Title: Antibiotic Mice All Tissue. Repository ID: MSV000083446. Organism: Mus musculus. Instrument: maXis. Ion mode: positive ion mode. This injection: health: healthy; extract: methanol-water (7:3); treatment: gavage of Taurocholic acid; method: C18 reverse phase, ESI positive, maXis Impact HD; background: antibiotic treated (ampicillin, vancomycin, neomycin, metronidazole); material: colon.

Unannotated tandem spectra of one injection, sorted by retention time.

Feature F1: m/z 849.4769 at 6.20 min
(157.0970 78)
(184.0739 139)
(228.1733 72)
(229.1537 138)
(271.1399 68)
(287.1733 266)
(299.1491 96)
(311.2606 133)
(315.1673 304)
(316.1764 100)
(384.2203 180)
(412.2165 139)
(428.2465 146)
(457.2498 92)
(480.2433 999)
(481.2468 286)
(482.2468 186)
(494.3099 76)
(495.3481 69)
(525.3090 79)
(542.3386 123)
(549.3355 79)
(569.3193 96)
(570.3282 74)
(621.3236 169)
(622.3239 67)
(734.4149 221)
(735.4265 170)

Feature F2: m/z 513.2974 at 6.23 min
(86.0954 25)
(104.1067 358)
(105.1105 11)
(146.9789 52)
(184.0708 23)
(311.2556 81)
(413.1971 15)
(447.1996 18)
(457.1103 10)
(457.2307 999)
(458.2354 74)
(476.3124 37)
(483.7586 13)
(513.2952 13)

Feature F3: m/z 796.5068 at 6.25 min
(104.1062 454)
(105.1101 18)
(141.0234 17)
(219.1503 17)
(257.1608 15)
(279.2432 13)
(291.1821 13)
(300.2013 13)
(311.2737 13)
(341.2948 14)
(457.2314 385)
(458.2393 114)
(459.2410 30)
(460.2489 18)
(494.3161 12)
(516.1621 21)
(516.3067 999)
(517.2405 14)
(517.3098 337)
(518.3110 64)
(519.3082 14)
(761.4922 13)

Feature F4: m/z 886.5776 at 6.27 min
(104.1068 279)
(152.0520 32)
(184.0704 23)
(217.1280 21)
(227.1677 23)
(256.1387 34)
(393.2556 22)
(437.9029 23)
(457.2327 180)
(458.2372 48)
(494.3180 28)
(516.3042 999)
(517.3138 258)
(518.3212 44)
(588.2316 22)
(621.2426 23)
(644.0090 28)
(658.3914 23)
(758.4729 22)

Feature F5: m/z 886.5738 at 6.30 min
(104.1068 293)
(133.0980 38)
(145.0897 33)
(177.1383 38)
(199.0128 36)
(246.1362 35)
(275.2032 32)
(292.1336 36)
(302.0703 44)
(341.1405 37)
(393.2559 31)
(457.2297 150)
(458.2311 33)
(459.2324 33)
(494.3329 79)
(503.2575 66)
(516.3028 999)
(517.3079 378)
(518.3060 82)
(703.0576 32)

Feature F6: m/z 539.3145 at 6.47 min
(86.0943 20)
(101.0886 12)
(104.1073 476)
(123.0396 12)
(146.9816 82)
(147.0452 31)
(155.0142 24)
(171.1372 11)
(184.0734 37)
(195.0672 13)
(195.1401 12)
(199.0180 13)
(201.1218 14)
(333.2421 45)
(337.2719 18)
(338.2905 18)
(347.2892 32)
(361.2803 12)
(365.2643 11)
(365.3051 28)
(432.0418 13)
(439.2220 25)
(442.3316 12)
(483.2480 999)
(484.2498 77)
(502.3295 19)
(520.3389 14)
(537.3479 11)

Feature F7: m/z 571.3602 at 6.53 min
(109.0613 53)
(124.9986 157)
(145.9933 51)
(149.0612 54)
(158.0988 45)
(159.1183 53)
(177.0905 75)
(184.0732 999)
(185.0743 124)
(187.1436 45)
(201.1373 77)
(203.1821 53)
(216.0793 82)
(217.0884 179)
(229.0925 49)
(233.0835 55)
(247.0981 90)
(254.9119 52)
(258.0900 50)
(284.1258 48)
(299.0381 52)
(313.2756 57)
(337.1411 46)
(376.2826 62)
(379.2892 49)
(403.1636 55)
(449.1832 51)
(496.3493 64)

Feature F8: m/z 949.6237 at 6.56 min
(184.0728 955)
(185.0766 53)
(186.0769 15)
(313.2747 15)
(454.2973 15)
(462.2994 19)
(476.2758 14)
(478.3270 30)
(494.3329 20)
(496.3395 999)
(497.3419 204)
(498.2539 25)
(498.3461 39)
(518.3252 23)

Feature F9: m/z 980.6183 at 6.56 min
(184.0715 999)
(185.0754 75)
(198.0549 23)
(216.0620 22)
(277.2222 19)
(313.2726 231)
(314.2757 66)
(339.2915 36)
(340.2898 19)
(393.2397 43)
(436.2848 128)
(437.2809 36)
(454.2913 486)
(455.2362 22)
(455.2924 148)
(456.3015 28)
(459.2433 21)
(476.2758 34)
(478.3321 19)
(491.2658 17)
(496.2324 23)
(496.3388 642)
(497.3440 152)
(498.2536 26)
(498.3571 48)
(518.3219 67)
(519.3380 17)
(524.2919 61)

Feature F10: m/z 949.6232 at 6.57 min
(184.0729 997)
(185.0762 46)
(186.0770 12)
(313.2751 19)
(454.2925 35)
(462.2968 14)
(478.3313 17)
(496.3398 999)
(497.3461 258)
(498.2623 31)
(498.3460 38)
(518.3186 14)

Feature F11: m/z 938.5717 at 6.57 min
(155.0118 18)
(173.0208 22)
(184.0741 51)
(185.0819 14)
(198.0500 29)
(216.0634 67)
(282.2820 60)
(283.2806 30)
(313.2724 715)
(314.2794 112)
(339.2613 16)
(393.2216 34)
(394.2408 20)
(436.2279 19)
(436.2807 283)
(437.2838 71)
(454.2123 29)
(454.2909 999)
(455.2198 24)
(455.2937 171)
(456.2982 56)
(462.3040 19)
(476.2764 43)
(477.2737 14)
(496.3472 53)
(518.3336 25)
(519.3324 15)
(568.3243 19)

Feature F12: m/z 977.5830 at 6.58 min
(88.0400 25)
(106.0498 28)
(184.0746 999)
(185.0795 23)
(225.0488 23)
(266.2566 25)
(282.2746 47)
(313.2711 230)
(314.2725 72)
(339.2876 64)
(436.2852 140)
(454.2955 683)
(455.2946 130)
(459.2062 26)
(476.2292 31)
(494.3184 28)
(496.3387 557)
(497.3461 160)
(498.3477 45)
(506.2861 37)
(518.3223 50)
(519.3215 62)
(520.3310 148)
(521.3359 60)
(524.2958 32)
(526.2892 47)
(546.3494 23)
(973.4878 33)

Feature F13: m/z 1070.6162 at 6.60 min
(184.0722 79)
(198.0533 24)
(216.0631 32)
(283.2832 15)
(313.2737 218)
(314.2782 65)
(339.2857 23)
(393.2291 40)
(394.2674 15)
(427.2840 16)
(436.2028 25)
(436.2795 232)
(437.2462 23)
(437.2891 36)
(450.2818 18)
(454.1716 23)
(454.2161 15)
(454.2916 999)
(455.2912 259)
(456.2981 61)
(476.2640 28)
(496.3397 90)
(497.3460 36)
(518.3220 91)
(520.3427 16)
(614.3281 16)
(618.2468 35)
(743.3635 15)

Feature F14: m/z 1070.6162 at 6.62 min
(104.1040 38)
(184.0782 96)
(313.2765 360)
(314.2759 91)
(315.3027 37)
(339.2861 104)
(340.2951 54)
(352.2613 40)
(436.2798 223)
(437.2929 46)
(454.2455 72)
(454.2880 999)
(455.3023 429)
(456.2906 72)
(476.2826 45)
(485.0432 45)
(496.3369 495)
(497.3432 204)
(498.3459 54)
(518.3210 184)
(519.3251 106)
(571.3772 53)
(572.3829 46)
(614.3365 36)
(618.2338 62)
(619.2390 47)
(971.4586 39)
(1067.6864 40)

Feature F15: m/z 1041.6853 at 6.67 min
(104.1067 179)
(105.1108 19)
(184.0723 96)
(478.3405 27)
(496.3367 999)
(496.5079 10)
(497.3419 223)
(498.3080 17)
(498.3453 52)
(510.3482 13)
(518.3220 71)
(519.3163 30)
(520.3248 11)
(528.3431 30)
(529.3551 15)
(544.3365 21)
(546.3541 735)
(547.3552 195)
(548.3594 40)
(599.4380 33)
(600.4434 21)
(649.4608 24)
(698.3466 10)
(1041.6827 270)

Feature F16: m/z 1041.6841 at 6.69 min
(66.9810 15)
(104.1057 108)
(105.1131 18)
(184.0749 129)
(459.2472 21)
(462.2920 15)
(478.3188 17)
(480.3105 46)
(496.3377 999)
(497.2079 20)
(497.3405 154)
(498.3441 30)
(510.3570 16)
(518.3203 135)
(519.3156 33)
(528.3463 23)
(544.3394 67)
(545.3453 15)
(546.3536 617)
(547.3596 245)
(548.3564 41)
(599.4453 45)
(618.2160 15)
(618.2408 19)
(649.4542 23)
(991.6695 17)
(1039.6649 26)
(1041.6930 294)

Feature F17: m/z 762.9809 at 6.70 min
(104.1068 778)
(105.1101 93)
(159.0906 46)
(176.0739 53)
(184.0736 345)
(331.1626 65)
(438.2817 55)
(459.2617 68)
(479.3450 60)
(496.3377 488)
(497.3536 169)
(510.3571 69)
(518.3214 999)
(519.3148 144)
(549.2362 53)
(760.5583 68)

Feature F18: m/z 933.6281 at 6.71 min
(104.1076 48)
(184.0728 111)
(478.3284 19)
(496.3386 999)
(497.3428 204)
(498.3451 35)

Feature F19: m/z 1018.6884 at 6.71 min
(104.1066 131)
(184.0731 787)
(185.0775 46)
(438.2971 171)
(439.3052 36)
(459.2436 31)
(461.2518 23)
(478.3334 23)
(480.3192 43)
(496.3407 999)
(497.2885 29)
(497.3404 358)
(498.3450 43)
(504.3526 25)
(510.3605 22)
(518.3217 268)
(519.3239 218)
(520.3370 61)
(521.3061 26)
(522.2565 21)
(522.3566 828)
(523.3577 162)
(524.3618 47)
(536.3669 24)
(625.4626 22)
(1014.6570 64)
(1015.6915 46)
(1018.6895 197)

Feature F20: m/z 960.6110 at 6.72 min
(104.1073 14)
(184.0747 91)
(185.0777 13)
(198.0532 22)
(216.0630 45)
(265.2559 12)
(308.2934 23)
(309.3008 14)
(339.2439 14)
(339.2889 493)
(340.2915 125)
(341.2990 11)
(419.2544 49)
(459.2466 12)
(462.2492 12)
(462.2974 218)
(463.3015 57)
(464.3024 14)
(480.3079 999)
(481.3101 350)
(482.3154 38)
(496.3363 67)
(497.3399 13)
(502.2889 23)
(518.3220 37)
(519.3317 24)
(522.3531 77)
(523.3580 27)

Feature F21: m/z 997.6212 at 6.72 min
(104.1066 307)
(105.1111 18)
(184.0728 331)
(185.0761 37)
(459.2552 60)
(460.2551 17)
(478.3218 50)
(479.3332 33)
(480.3125 29)
(496.3398 993)
(497.2561 22)
(497.3450 999)
(498.3473 528)
(499.3459 161)
(500.3486 28)
(510.3604 20)
(518.2689 52)
(518.3204 818)
(519.3229 149)
(520.3383 58)
(522.3586 221)
(523.3434 27)
(601.4601 16)
(991.6754 20)
(992.6772 103)
(993.6804 247)
(994.6820 87)
(995.6844 30)

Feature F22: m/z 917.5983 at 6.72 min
(155.0132 44)
(184.0737 18)
(198.0530 31)
(216.0659 49)
(266.2546 17)
(266.2825 59)
(284.2927 47)
(308.2918 24)
(339.2890 646)
(340.2917 128)
(341.2929 39)
(364.2594 15)
(395.2560 13)
(419.2595 30)
(420.2878 46)
(421.2923 19)
(438.2974 489)
(439.3008 117)
(440.3102 67)
(462.2930 200)
(463.3016 43)
(480.3080 999)
(481.3130 253)
(482.3229 44)
(496.3415 54)
(497.3364 13)
(518.3232 12)
(519.3117 13)

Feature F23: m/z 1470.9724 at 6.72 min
(104.0979 58)
(438.3022 121)
(480.3107 185)
(481.3096 135)
(496.3400 999)
(497.3448 341)
(498.3444 88)
(502.2851 55)
(522.3564 215)
(534.3481 91)
(618.2534 53)
(880.4611 59)
(991.6741 685)
(992.6750 166)
(993.6825 114)
(994.6956 78)
(1044.6689 64)

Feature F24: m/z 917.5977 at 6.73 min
(142.0227 12)
(155.0143 17)
(198.0546 27)
(216.0618 27)
(265.2564 12)
(266.2812 22)
(284.2983 36)
(308.2976 35)
(339.2896 416)
(340.2917 120)
(341.2987 16)
(419.2546 48)
(420.2870 35)
(421.2840 11)
(437.2612 12)
(438.2100 10)
(438.2980 491)
(439.3007 124)
(440.3069 40)
(462.2979 198)
(463.2986 28)
(480.3081 999)
(481.3125 242)
(482.3149 47)
(496.3412 34)
(497.3377 13)
(544.3363 20)

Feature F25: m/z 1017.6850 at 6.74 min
(104.1070 236)
(184.0719 859)
(185.0727 74)
(284.3008 45)
(395.2558 41)
(438.2982 999)
(439.3007 262)
(440.3059 47)
(459.2534 60)
(478.3293 113)
(480.2943 69)
(481.3092 42)
(496.3422 950)
(497.3461 264)
(498.3405 74)
(502.2782 42)
(518.3189 405)
(519.3224 163)
(520.3441 77)
(522.3575 728)
(523.3638 247)
(524.3644 65)
(540.3743 76)
(625.4528 50)
(1013.6213 49)
(1013.6847 66)
(1014.6630 38)
(1017.6901 356)

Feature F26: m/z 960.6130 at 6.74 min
(104.1054 40)
(184.0724 256)
(185.0761 15)
(198.0526 16)
(216.0640 21)
(308.3017 19)
(339.2888 397)
(340.2901 83)
(341.3001 17)
(419.2540 30)
(420.2605 16)
(438.2938 12)
(459.2739 12)
(462.2997 184)
(463.3000 72)
(480.3085 999)
(481.3116 276)
(482.3156 63)
(496.3384 69)
(497.3434 19)
(502.2915 24)
(503.2997 21)
(518.3195 40)
(519.3248 30)
(520.3372 40)
(522.2780 21)
(522.3555 193)
(523.3552 73)

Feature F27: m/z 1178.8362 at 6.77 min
(104.1068 77)
(184.0661 31)
(299.2986 26)
(341.3063 30)
(438.2910 65)
(439.2986 76)
(451.3124 25)
(480.3133 111)
(496.3378 74)
(502.2883 31)
(518.2474 44)
(518.3218 999)
(519.1882 27)
(519.3240 405)
(522.3547 90)
(523.3557 106)
(544.3323 33)
(583.3403 25)
(585.2887 26)
(616.3126 28)

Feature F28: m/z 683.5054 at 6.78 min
(86.0966 87)
(147.0422 79)
(179.1388 67)
(184.0737 80)
(217.0558 57)
(238.1863 57)
(245.1890 69)
(280.2359 81)
(325.2658 51)
(353.1936 62)
(435.3115 56)
(488.1609 63)
(537.1949 56)
(618.3076 60)
(622.0271 75)
(662.4417 51)
(683.5021 999)

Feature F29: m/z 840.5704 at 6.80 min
(104.1066 185)
(184.0717 20)
(485.2648 245)
(486.2635 59)
(487.2687 26)
(518.3196 16)
(522.3568 22)
(544.3343 999)
(545.2871 42)
(545.3424 254)
(546.2827 19)
(546.3441 50)

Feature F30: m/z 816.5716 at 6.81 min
(104.1066 330)
(105.1105 24)
(184.0734 26)
(459.2450 11)
(459.2655 12)
(485.2639 427)
(486.2621 115)
(487.2723 25)
(518.3185 43)
(522.3528 12)
(544.3367 999)
(545.3411 328)
(546.3456 63)

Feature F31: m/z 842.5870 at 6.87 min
(86.0971 15)
(104.1067 283)
(105.1101 25)
(485.1426 10)
(485.2628 332)
(486.2660 88)
(487.2722 17)
(522.3690 16)
(544.3365 999)
(545.3396 280)
(546.3430 50)

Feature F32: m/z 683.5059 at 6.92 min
(95.0879 72)
(104.1095 62)
(129.0773 52)
(145.0855 55)
(185.0814 60)
(193.1228 60)
(229.1613 53)
(251.1523 51)
(313.2015 56)
(325.0375 77)
(357.2299 55)
(387.2419 55)
(436.1237 54)
(459.2075 53)
(622.0311 60)
(681.5019 71)
(683.5042 999)

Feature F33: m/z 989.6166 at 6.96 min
(104.1077 46)
(106.0496 47)
(142.0258 48)
(155.0080 44)
(173.0212 102)
(304.2527 33)
(310.3069 65)
(341.3035 328)
(342.3050 39)
(355.3057 37)
(421.2614 121)
(446.2975 48)
(464.3152 999)
(465.3178 248)
(466.3195 79)
(467.3389 28)
(468.3029 30)
(480.3518 44)
(508.2480 41)
(508.3177 48)
(510.3430 33)
(522.3585 82)
(523.3554 63)
(526.3113 178)
(527.3121 65)
(528.2850 31)
(548.2966 35)
(642.3675 28)

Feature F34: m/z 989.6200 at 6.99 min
(106.0494 138)
(155.0114 80)
(174.0163 52)
(215.0607 52)
(242.0447 49)
(260.0516 101)
(310.3108 71)
(341.3062 375)
(342.3170 105)
(421.2713 109)
(423.2792 55)
(464.1711 47)
(464.3124 999)
(465.3168 303)
(466.3300 86)
(469.2998 47)
(508.2942 131)
(508.3777 91)
(510.3514 85)
(511.2849 49)
(522.3644 59)
(523.3655 59)
(526.2996 197)
(527.3129 81)
(542.3066 49)
(548.2640 60)
(549.3058 68)
(549.3757 51)

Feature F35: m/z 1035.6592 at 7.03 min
(104.1067 128)
(184.0765 113)
(341.2968 89)
(365.2997 45)
(368.2609 43)
(464.3549 36)
(488.3238 56)
(492.3391 36)
(497.3429 69)
(506.3146 80)
(506.3582 152)
(507.3183 65)
(507.3625 173)
(508.3736 454)
(509.3744 158)
(510.1870 38)
(510.2558 43)
(510.3537 999)
(511.3545 289)
(522.3474 39)
(526.3092 53)
(530.3558 39)
(548.2895 136)
(548.3703 84)
(549.3698 87)
(570.3497 55)
(591.2836 45)
(697.3971 41)

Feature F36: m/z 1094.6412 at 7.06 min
(106.0490 122)
(183.1243 47)
(184.0736 102)
(341.3042 534)
(342.3073 248)
(343.3045 71)
(354.2980 97)
(366.1321 45)
(421.2805 194)
(422.2965 61)
(452.3238 51)
(464.3167 48)
(481.3214 63)
(508.2951 388)
(509.3090 90)
(511.2658 84)
(522.3461 49)
(526.1952 48)
(526.2545 155)
(526.3101 999)
(527.1323 50)
(527.3138 140)
(532.3173 47)
(570.2310 61)
(570.2737 272)
(570.3506 261)
(571.2897 71)
(571.3564 113)

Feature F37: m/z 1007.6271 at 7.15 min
(106.0513 28)
(107.0645 31)
(184.0718 36)
(198.0561 65)
(216.0633 50)
(255.2063 27)
(279.9598 26)
(341.3015 439)
(342.3060 50)
(395.2717 30)
(402.3666 25)
(421.2627 53)
(464.3146 151)
(465.3323 36)
(466.3202 28)
(482.3228 999)
(483.3296 208)
(484.3232 90)
(504.2765 29)
(504.3212 34)
(508.3040 25)
(522.3686 82)
(525.3611 24)
(526.2877 139)
(527.2963 88)
(528.2978 26)
(548.3522 28)
(625.3633 25)

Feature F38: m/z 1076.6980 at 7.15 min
(186.0802 39)
(216.0574 53)
(244.1740 37)
(277.1817 39)
(291.1263 41)
(313.1526 125)
(341.3031 385)
(342.3111 64)
(343.3096 36)
(366.1844 34)
(421.2720 60)
(422.2392 34)
(441.9153 47)
(464.2465 36)
(464.3146 330)
(465.3189 135)
(480.3130 38)
(482.2551 82)
(482.3283 999)
(483.1007 52)
(483.3300 332)
(484.3304 134)
(504.3076 61)
(505.2357 42)
(526.3322 52)
(552.3356 47)
(639.4689 35)
(642.4713 36)

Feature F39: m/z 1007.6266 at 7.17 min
(88.0373 29)
(106.0547 29)
(129.0853 21)
(184.0727 131)
(242.0456 22)
(310.3203 30)
(337.2654 22)
(341.3060 338)
(342.3132 58)
(421.2718 44)
(464.3121 143)
(465.3149 82)
(482.2186 29)
(482.2671 40)
(482.3226 999)
(483.3294 289)
(484.3385 37)
(504.3087 35)
(518.3124 25)
(522.3494 64)
(523.3589 48)
(524.3718 162)
(524.9960 20)
(525.3926 26)
(526.2888 136)
(527.1771 21)
(527.3132 78)

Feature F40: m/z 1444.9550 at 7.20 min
(341.3065 22)
(464.3199 29)
(465.3131 19)
(482.1925 10)
(482.3233 999)
(483.3241 196)
(484.3299 32)
(504.3150 12)
(963.6378 140)
(964.6368 113)
(965.6331 31)

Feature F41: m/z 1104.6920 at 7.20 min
(105.1116 11)
(124.0241 11)
(142.0136 14)
(155.0161 11)
(263.1263 12)
(283.9986 11)
(310.3176 11)
(341.3036 171)
(342.3076 69)
(399.3186 11)
(421.2765 15)
(442.0147 12)
(459.2533 11)
(464.2579 12)
(464.3142 168)
(465.3044 29)
(482.3235 999)
(483.2561 12)
(483.3243 244)
(484.3299 49)
(504.3049 19)
(505.2919 14)
(506.2960 11)
(624.1952 11)
(625.5045 13)

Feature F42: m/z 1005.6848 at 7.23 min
(183.9934 22)
(184.0729 999)
(185.0741 88)
(197.1243 22)
(206.0234 27)
(216.0617 23)
(242.0492 21)
(341.3026 97)
(342.3089 36)
(464.2992 25)
(482.3249 152)
(483.3325 42)
(496.3421 25)
(504.3121 32)
(506.3531 38)
(521.3600 22)
(522.3626 38)
(523.3558 34)
(524.3709 865)
(525.3738 240)
(526.2415 25)
(526.2910 92)
(526.3820 47)
(527.2802 43)
(527.3809 26)
(546.3623 38)
(547.3467 23)
(580.3593 25)

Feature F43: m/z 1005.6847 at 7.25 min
(184.0726 817)
(185.0729 66)
(216.0583 55)
(341.2605 30)
(341.3033 102)
(342.2878 29)
(442.2672 27)
(464.3140 35)
(482.3213 212)
(483.2830 25)
(483.3298 50)
(496.3349 32)
(504.3034 41)
(505.2942 38)
(505.3269 30)
(506.2990 26)
(506.3510 28)
(518.3130 26)
(522.3544 49)
(523.3712 37)
(524.2380 26)
(524.3714 999)
(525.3715 228)
(526.2912 140)
(526.3679 38)
(527.2931 60)
(546.3536 90)
(694.3521 28)

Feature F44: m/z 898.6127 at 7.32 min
(104.1070 185)
(105.1094 29)
(487.2771 184)
(488.2814 34)
(489.2912 18)
(546.3519 999)
(547.2755 13)
(547.3553 312)
(548.3518 53)

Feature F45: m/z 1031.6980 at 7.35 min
(104.1063 105)
(122.0212 19)
(184.0748 35)
(407.2497 13)
(447.2922 16)
(488.3045 14)
(506.3525 41)
(524.3023 43)
(524.3718 999)
(525.3723 303)
(526.3879 65)
(546.3535 190)
(547.3583 31)
(646.3016 17)

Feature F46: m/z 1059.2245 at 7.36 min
(104.1082 85)
(461.3661 53)
(466.3272 49)
(524.3718 999)
(525.3787 422)
(546.2527 51)
(546.3496 305)
(547.3502 128)
(548.3618 73)
(1047.6661 158)
(1047.7379 240)
(1048.7515 66)
(1049.7411 80)
(1050.7605 65)

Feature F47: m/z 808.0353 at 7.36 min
(53.0781 46)
(104.1052 122)
(184.0716 460)
(306.2775 61)
(313.2603 51)
(367.3256 64)
(458.7860 45)
(487.2839 172)
(489.2870 43)
(539.3161 46)
(546.2700 88)
(546.3528 999)
(547.3613 299)
(572.3732 43)

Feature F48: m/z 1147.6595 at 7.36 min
(104.1107 54)
(184.0744 65)
(506.3625 20)
(524.3065 56)
(524.3701 999)
(525.3755 223)
(526.3829 18)
(526.4214 14)
(546.3512 109)
(547.3290 15)
(1069.7058 15)

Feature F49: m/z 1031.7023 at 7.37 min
(104.1079 112)
(184.0754 71)
(295.3117 21)
(314.2731 21)
(315.1762 24)
(487.2838 33)
(506.3850 26)
(511.3632 23)
(524.2479 24)
(524.3696 999)
(525.2757 24)
(525.3696 229)
(526.3763 45)
(546.3486 305)
(547.3494 108)
(808.1621 23)

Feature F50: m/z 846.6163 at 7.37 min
(86.0975 16)
(104.1071 319)
(105.1100 37)
(116.0681 18)
(160.0544 16)
(184.0737 61)
(189.1058 15)
(298.1660 16)
(299.2957 18)
(339.1252 15)
(487.1789 20)
(487.2805 301)
(488.1974 23)
(488.2796 76)
(524.3655 57)
(546.2255 16)
(546.3516 999)
(547.3539 395)
(548.3558 69)
(549.3582 34)
(646.2804 21)
(657.1878 16)

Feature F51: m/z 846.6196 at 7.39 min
(104.1080 237)
(105.1101 32)
(110.0739 11)
(146.9867 11)
(184.0719 31)
(341.3156 11)
(460.1681 12)
(467.3544 13)
(482.1669 10)
(487.2781 282)
(488.2846 72)
(524.3678 19)
(546.2220 12)
(546.2662 23)
(546.3533 999)
(547.3613 242)
(548.2414 10)
(548.3711 44)
(589.3008 11)
